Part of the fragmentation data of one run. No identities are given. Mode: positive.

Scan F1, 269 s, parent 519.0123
<pre>
- 507.503  767
- 484.791  591
- 480.986  567
- 463.823  543
- 451.496  999
- 446.181  519
- 429.396  583
- 424.479  591
- 253.022  616
- 213.158  503
- 188.109  488
- 174.039  503
- 173.134  480
- 131.163  496
</pre>

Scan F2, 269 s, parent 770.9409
<pre>
- 746.508  608
- 739.388  672
- 733.356  627
- 646.781  636
- 609.829  854
- 542.808  581
- 520.276  736
- 477.277  999
- 447.157  636
- 417.738  618
- 385.222  627
- 267.135  981
- 170.047  599
- 120.080  618
</pre>

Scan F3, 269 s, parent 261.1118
<pre>
- 239.938  289
- 236.951  999
- 234.929  274
- 232.939  294
- 218.937  696
- 210.923  309
- 202.932  372
- 200.930  637
- 190.939  299
- 164.983  323
- 144.000  313
- 136.001  323
- 134.942  274
- 116.971  323
</pre>

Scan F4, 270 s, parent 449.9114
<pre>
- 428.724  649
- 426.169  608
- 400.862  700
- 388.904  649
- 359.247  628
- 355.946  690
- 354.832  608
- 348.874  608
- 328.924  598
- 253.976  608
- 246.090  999
- 229.061  598
- 201.071  679
- 132.104  598
</pre>

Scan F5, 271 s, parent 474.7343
<pre>
- 474.738  999
- 418.193  588
- 413.272  470
- 412.832  500
- 399.345  485
- 396.871  492
- 377.875  500
- 330.952  492
- 316.915  470
- 314.221  492
- 281.240  441
- 226.134  485
- 157.024  463
- 145.001  478
</pre>

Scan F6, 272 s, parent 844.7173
<pre>
- 834.437  811
- 763.715  446
- 760.430  421
- 657.355  465
- 607.813  584
- 607.315  446
- 598.311  421
- 549.795  427
- 499.759  396
- 461.178  434
- 435.775  408
- 417.725  999
- 229.162  383
- 203.104  383
</pre>

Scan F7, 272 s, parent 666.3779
<pre>
- 618.328  613
- 551.298  630
- 530.242  554
- 526.751  512
- 474.726  512
- 455.783  529
- 443.520  613
- 442.280  520
- 372.682  529
- 351.880  504
- 331.143  571
- 173.131  999
- 156.108  646
- 116.069  546
</pre>

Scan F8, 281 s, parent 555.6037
<pre>
- 551.322  566
- 496.242  583
- 494.284  533
- 488.818  999
- 485.242  591
- 456.229  566
- 432.933  516
- 419.197  524
- 412.367  533
- 406.014  566
- 359.907  508
- 273.148  575
- 213.155  524
- 157.132  533
</pre>

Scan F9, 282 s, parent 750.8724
<pre>
- 635.398  495
- 588.639  599
- 571.470  643
- 571.337  460
- 562.216  530
- 526.820  643
- 355.203  660
- 336.208  530
- 303.213  478
- 301.183  460
- 243.136  521
- 213.169  469
- 129.054  999
- 120.086  469
</pre>

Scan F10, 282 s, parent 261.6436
<pre>
- 254.958  228
- 238.944  200
- 236.948  999
- 230.930  165
- 226.931  150
- 219.902  167
- 218.939  580
- 200.927  760
- 198.942  175
- 182.988  155
- 173.957  150
- 161.933  170
- 146.997  330
- 128.017  157
</pre>

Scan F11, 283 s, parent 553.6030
<pre>
- 519.527  442
- 519.013  999
- 508.976  350
- 507.508  396
- 499.488  425
- 480.785  419
- 435.829  362
- 414.492  413
- 398.705  408
- 384.379  396
- 370.223  344
- 219.173  390
- 185.167  442
- 132.086  344
</pre>

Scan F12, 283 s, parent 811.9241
<pre>
- 733.836  370
- 677.382  364
- 650.497  456
- 587.804  376
- 583.883  382
- 518.158  376
- 483.714  376
- 399.186  351
- 355.230  339
- 334.166  999
- 229.119  364
- 203.072  370
- 120.082  389
- 112.056  426
</pre>

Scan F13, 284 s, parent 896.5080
<pre>
- 894.040  246
- 817.500  344
- 816.498  246
- 809.933  367
- 760.397  291
- 704.411  390
- 703.405  526
- 647.388  250
- 645.830  235
- 490.274  231
- 334.161  439
- 221.081  999
- 187.073  242
- 106.053  299
</pre>

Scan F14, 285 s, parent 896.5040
<pre>
- 876.360  305
- 783.422  376
- 704.402  433
- 703.402  999
- 646.393  809
- 594.374  310
- 554.799  318
- 531.801  349
- 448.251  279
- 447.247  588
- 356.239  287
- 354.735  314
- 334.170  486
- 221.080  659
</pre>

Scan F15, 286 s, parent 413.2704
<pre>
- 372.874  522
- 370.892  765
- 368.888  990
- 365.863  567
- 350.868  999
- 337.387  603
- 334.865  963
- 320.885  612
- 314.856  531
- 302.905  765
- 300.882  594
- 292.957  567
- 247.932  585
- 130.072  513
</pre>

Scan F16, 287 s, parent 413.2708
<pre>
- 373.024  469
- 371.886  421
- 370.889  883
- 369.891  557
- 368.891  612
- 354.870  462
- 352.883  571
- 350.879  836
- 334.870  911
- 316.849  795
- 314.856  625
- 301.148  517
- 295.199  428
- 292.905  999
</pre>

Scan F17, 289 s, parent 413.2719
<pre>
- 387.867  615
- 370.891  767
- 369.852  490
- 353.884  602
- 352.874  999
- 334.869  681
- 331.002  483
- 316.846  556
- 315.864  443
- 314.860  443
- 309.879  529
- 263.095  509
- 209.011  430
- 189.015  476
</pre>

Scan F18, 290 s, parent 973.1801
<pre>
- 823.652  482
- 788.906  535
- 786.459  999
- 784.674  464
- 706.413  518
- 680.405  464
- 655.340  464
- 653.419  526
- 644.026  482
- 611.763  544
- 382.189  490
- 303.144  642
- 254.128  446
- 228.138  464
</pre>

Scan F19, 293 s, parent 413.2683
<pre>
- 392.684  709
- 384.859  555
- 371.883  632
- 370.886  999
- 368.884  768
- 360.875  546
- 356.401  538
- 352.880  811
- 332.862  598
- 316.851  948
- 295.076  580
- 281.200  563
- 253.180  555
- 181.101  546
</pre>

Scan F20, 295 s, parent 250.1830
<pre>
- 236.905  590
- 216.937  563
- 214.913  590
- 209.922  718
- 186.921  563
- 182.945  636
- 181.953  545
- 175.035  563
- 166.943  999
- 164.976  718
- 162.942  972
- 154.024  545
- 146.927  599
- 131.052  663
</pre>

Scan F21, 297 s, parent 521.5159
<pre>
- 517.008  387
- 510.027  285
- 507.504  999
- 480.969  290
- 451.491  767
- 444.484  290
- 442.527  281
- 442.492  461
- 427.337  408
- 424.991  318
- 424.473  339
- 395.486  461
- 380.359  302
- 95.009  269
</pre>

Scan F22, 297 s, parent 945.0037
<pre>
- 945.003  999
- 880.896  333
- 796.206  418
- 793.642  357
- 739.139  484
- 682.176  424
- 591.781  333
- 563.227  333
- 468.321  345
- 373.216  381
- 266.148  357
- 133.032  345
- 130.099  387
- 116.075  351
</pre>

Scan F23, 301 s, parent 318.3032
<pre>
- 318.302  795
- 278.912  328
- 274.277  726
- 268.915  308
- 253.073  323
- 223.883  323
- 215.880  328
- 211.062  323
- 198.970  378
- 180.946  328
- 150.113  999
- 132.103  935
- 118.090  358
- 114.095  457
</pre>

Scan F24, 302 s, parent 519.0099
<pre>
- 507.517  941
- 498.568  583
- 498.495  999
- 480.488  749
- 451.481  641
- 445.353  533
- 442.495  733
- 441.293  749
- 435.829  583
- 434.874  608
- 433.501  599
- 424.999  558
- 331.966  599
- 254.950  649
</pre>

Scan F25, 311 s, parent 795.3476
<pre>
- 738.831  368
- 725.750  413
- 695.637  413
- 587.413  425
- 461.845  356
- 414.257  408
- 409.171  999
- 216.100  356
- 201.125  379
- 199.183  413
- 121.085  350
- 120.083  488
- 116.069  821
- 110.070  368
</pre>

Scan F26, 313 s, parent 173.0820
<pre>
- 163.968  451
- 157.022  400
- 156.966  483
- 152.950  374
- 149.063  374
- 138.954  999
- 134.986  412
- 134.942  760
- 133.979  915
- 132.007  690
- 124.955  387
- 120.925  367
- 115.968  400
- 97.981  451
</pre>

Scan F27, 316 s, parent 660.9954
<pre>
- 527.793  354
- 485.120  386
- 481.825  430
- 436.257  373
- 400.858  398
- 372.194  360
- 314.888  626
- 276.173  386
- 253.117  696
- 229.122  373
- 215.144  392
- 160.102  354
- 136.076  373
- 120.080  999
</pre>

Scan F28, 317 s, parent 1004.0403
<pre>
- 944.006  999
- 896.678  455
- 870.425  521
- 855.162  735
- 794.680  375
- 670.283  389
- 624.345  485
- 502.210  375
- 488.281  367
- 414.281  360
- 298.144  463
- 246.149  367
- 168.063  404
- 136.075  426
</pre>

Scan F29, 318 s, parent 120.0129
<pre>
- 116.928  275
- 106.068  999
- 105.064  245
- 99.991  304
</pre>

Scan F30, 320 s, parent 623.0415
<pre>
- 623.039  999
- 573.947  249
- 540.012  634
- 528.822  244
- 524.789  266
- 492.803  240
- 477.995  296
- 458.843  326
- 441.268  244
- 426.321  300
- 410.849  270
- 312.308  274
- 177.103  296
- 113.069  249
</pre>

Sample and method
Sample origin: Homo sapiens
Acquired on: maXis
Material: sputum
Clinical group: cystic fibrosis
Method: Bruker maXis qTOF, positive mode, LC-MS/MS
Extract: ethyl acetate then methanol
Data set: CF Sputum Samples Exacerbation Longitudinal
